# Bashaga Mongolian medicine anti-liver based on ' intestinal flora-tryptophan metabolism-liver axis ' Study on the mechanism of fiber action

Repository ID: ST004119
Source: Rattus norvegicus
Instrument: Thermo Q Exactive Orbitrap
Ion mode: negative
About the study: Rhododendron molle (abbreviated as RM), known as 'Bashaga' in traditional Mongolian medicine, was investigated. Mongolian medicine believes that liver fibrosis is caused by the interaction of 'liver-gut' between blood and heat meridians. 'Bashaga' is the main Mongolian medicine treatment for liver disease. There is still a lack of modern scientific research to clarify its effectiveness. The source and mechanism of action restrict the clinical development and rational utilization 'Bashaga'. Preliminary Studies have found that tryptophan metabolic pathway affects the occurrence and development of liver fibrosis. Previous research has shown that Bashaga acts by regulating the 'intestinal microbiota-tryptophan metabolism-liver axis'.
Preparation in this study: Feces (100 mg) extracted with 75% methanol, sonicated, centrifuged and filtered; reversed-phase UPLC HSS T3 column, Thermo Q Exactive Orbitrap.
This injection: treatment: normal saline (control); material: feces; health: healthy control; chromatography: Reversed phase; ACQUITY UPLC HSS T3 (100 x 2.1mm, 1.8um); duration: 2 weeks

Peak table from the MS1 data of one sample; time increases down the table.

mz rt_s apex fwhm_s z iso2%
309.207 450 8.2e5 9 1 -
336.859 452 8.9e5 122 - -
295.228 454 1.7e6 9 1 -
566.346 454 9.9e5 9 1 -
449.327 454 5.6e5 9 1 -
478.294 458 1.8e6 9 1 5
561.328 458 4.9e5 9 1 -
455.317 461 2.6e6 9 1 -
115.919 461 1.6e6 24 - -
307.856 461 4.7e5 192 - -
436.283 463 2.2e6 9 1 -
523.313 465 7.9e5 13 1 9
457.333 465 6.7e5 11 1 -
566.346 469 2.7e6 9 1 6
115.919 469 2.0e6 13 - -
297.243 472 3.7e6 9 1 2
233.154 472 1.2e6 11 1 -
363.254 472 9.2e5 7 - -
397.168 472 4.6e5 9 - -
561.328 474 5.6e5 9 1 -
146.938 478 2.7e6 218 - -
190.928 478 2.3e6 209 - -
102.947 478 5.8e5 120 - -
466.294 480 1.9e6 9 1 3
453.301 480 5.7e5 9 - -
313.239 482 8.5e5 9 1 -
328.249 482 7.8e5 9 1 -
462.299 485 7.5e5 9 1 -
496.268 489 6.5e5 13 1 -
245.895 491 1.1e6 81 - -
537.328 491 8.9e5 15 - -
407.317 491 5.6e5 11 1 -
476.278 496 1.0e6 13 1 5
564.333 498 1.1e6 13 1 -
457.332 502 7.4e5 9 1 -
385.275 502 4.6e5 7 1 -
407.317 506 5.9e5 9 1 -
377.270 509 3.5e6 9 1 -
537.328 509 1.8e6 9 1 7
375.254 509 4.8e5 9 - -
243.899 511 2.9e6 81 - -
279.233 511 1.1e6 11 1 -
136.891 511 8.0e5 55 - -
399.254 511 5.2e5 9 1 -
265.181 511 4.5e5 9 - -
563.343 515 9.7e5 9 1 -
342.265 517 7.0e5 9 1 -
521.221 519 1.2e6 6 - -
475.216 519 1.1e6 6 1 -
560.193 519 6.9e5 6 - -
421.296 519 6.0e5 6 - -
399.184 519 5.3e5 6 - -
375.290 519 4.5e5 6 - -
545.333 522 5.1e5 9 1 -
269.212 526 1.8e6 9 1 -
563.343 528 2.1e6 11 1 6
480.310 528 1.9e6 9 1 -
439.247 528 5.0e5 13 1 -
265.148 530 8.4e5 13 1 -
460.101 530 4.9e5 6 - -
299.259 532 1.7e7 9 1 2
134.893 532 1.7e7 13 - -
399.184 532 3.5e6 9 1 7
493.294 532 2.5e6 28 1 4
132.899 532 8.6e5 13 - -
367.246 532 7.7e5 9 - -
424.124 532 6.9e5 9 1 65
161.913 532 6.6e5 13 - -
484.162 532 6.2e5 9 - -
116.920 532 5.3e5 13 - -
462.098 532 4.4e5 6 - -
116.927 535 8.3e6 98 - -
146.965 535 7.4e6 8 - -
136.891 535 5.3e6 11 - -
243.899 535 4.5e6 17 - -
135.894 535 1.8e6 13 1 36
604.195 535 1.7e6 11 1 90
245.895 535 1.7e6 22 1 15
568.218 535 1.6e6 11 1 62
100.932 535 7.9e5 35 - -
216.880 535 7.7e5 11 - -
218.876 535 5.1e5 8 - -
132.867 535 4.9e5 28 - -
595.237 535 4.6e5 9 1 30
608.188 535 4.5e5 11 1 -
353.212 539 1.2e6 9 - -
297.153 539 9.9e5 24 1 4
403.285 539 6.3e5 13 1 -
391.285 543 1.7e6 9 - -
363.290 543 1.2e6 9 1 -
551.344 543 4.7e5 11 1 -
433.332 543 4.6e5 13 1 -
521.333 545 2.1e6 9 1 5
568.362 545 9.7e5 9 1 6
116.920 550 5.6e5 17 - -
295.228 552 4.7e5 11 1 -
477.343 554 9.8e5 9 1 -
439.247 554 8.9e5 15 1 3
464.314 556 1.1e6 9 1 -
136.891 558 2.4e6 6 - -
271.228 558 1.6e6 9 1 -
521.333 563 1.5e6 9 1 -
547.349 565 8.8e5 11 1 6
100.932 567 8.9e5 24 - -
469.257 569 5.6e5 20 1 -
435.348 569 4.8e5 24 1 -
389.306 572 5.0e5 11 1 -
405.301 576 4.0e6 6 1 -
297.243 576 2.1e6 9 1 -
719.510 576 5.7e5 9 1 -
403.285 576 5.7e5 9 1 -
453.195 578 1.6e6 6 1 -
116.920 578 6.8e5 9 - -
401.143 578 6.1e5 6 - -
478.135 578 5.4e5 11 1 64
547.349 580 2.5e6 9 1 5
136.891 580 2.4e6 11 - -
377.306 580 4.5e5 7 - -
112.984 582 4.4e5 91 - -
377.143 587 1.5e6 9 1 -
406.145 587 6.0e5 6 1 -
271.228 589 3.9e6 9 1 -
439.285 589 1.9e6 7 1 -
495.310 589 5.0e5 52 - -
285.244 591 8.5e5 9 1 -
146.938 591 7.8e5 24 - -
623.416 593 5.0e5 9 1 -
473.327 593 4.7e5 9 - -
116.920 595 9.9e5 11 - -
116.927 597 8.6e6 19 - -
327.127 597 9.0e5 9 1 -
441.301 600 3.1e6 9 1 -
113.925 600 4.5e5 43 - -
128.009 604 1.0e6 80 - -
434.273 604 7.0e5 7 - -
705.530 606 5.0e5 11 1 -
297.243 606 4.9e5 11 1 -
116.927 608 1.2e7 11 - -
427.158 608 9.2e5 7 - -
417.301 610 8.7e5 9 - -
391.322 613 2.8e6 11 1 -
339.233 619 2.9e7 9 1 3
216.853 621 6.9e5 96 - -
403.158 623 6.2e6 9 1 -
471.263 623 8.3e5 17 1 -
341.142 625 4.5e6 9 1 -
426.120 625 7.4e5 6 - -
106.040 628 7.5e5 11 - -
113.925 632 1.1e6 32 - -
429.174 632 1.0e6 6 - -
549.364 632 8.6e5 6 1 -
511.310 632 4.9e5 21 - -
379.158 634 3.6e7 9 1 3
116.927 634 2.5e7 77 1 3
136.891 634 5.1e6 13 - -
455.211 634 5.1e6 9 - -
117.927 634 2.9e6 49 1 -
377.164 634 1.6e6 9 1 -
464.136 634 1.6e6 9 1 6
132.922 634 1.2e6 28 - -
114.933 634 1.2e6 81 - -
398.132 634 9.5e5 9 1 -
112.984 634 9.0e5 52 - -
135.970 634 8.9e5 9 - -
117.918 634 8.9e5 55 - -
425.364 634 6.4e5 15 1 -
137.891 634 5.8e5 15 - -
395.153 634 5.7e5 9 - -
248.960 634 4.9e5 9 - -
341.142 636 1.7e6 9 - -
431.317 638 1.2e6 6 - -
475.343 638 4.9e5 13 1 -
299.259 640 5.8e5 11 - -
132.922 645 8.6e5 13 - -
567.463 653 5.6e5 6 - -
134.894 664 2.7e7 32 - -
136.891 664 8.9e6 8 - -
135.894 664 3.2e6 28 1 -
128.009 664 2.4e6 77 1 -
113.925 664 1.2e6 19 - -
212.987 664 1.0e6 34 1 -
627.208 664 8.9e5 6 - -
129.975 664 7.2e5 77 - -
379.158 664 5.6e5 8 - -
150.889 664 4.6e5 11 - -
545.258 666 1.5e6 6 - -
445.332 668 2.2e6 8 1 -
312.836 670 1.1e6 64 1 7
201.905 672 8.4e5 71 - -
115.919 675 4.1e7 56 - -
144.922 675 9.4e6 62 1 3
100.932 675 6.6e6 51 - -
355.158 675 4.8e6 9 1 -
116.920 675 4.6e6 34 1 -
132.922 675 1.9e6 43 - -
113.925 675 1.8e6 22 - -
117.918 675 1.3e6 43 - -
149.993 675 9.8e5 38 - -
101.932 675 9.1e5 36 1 -
440.136 675 6.3e5 9 1 -
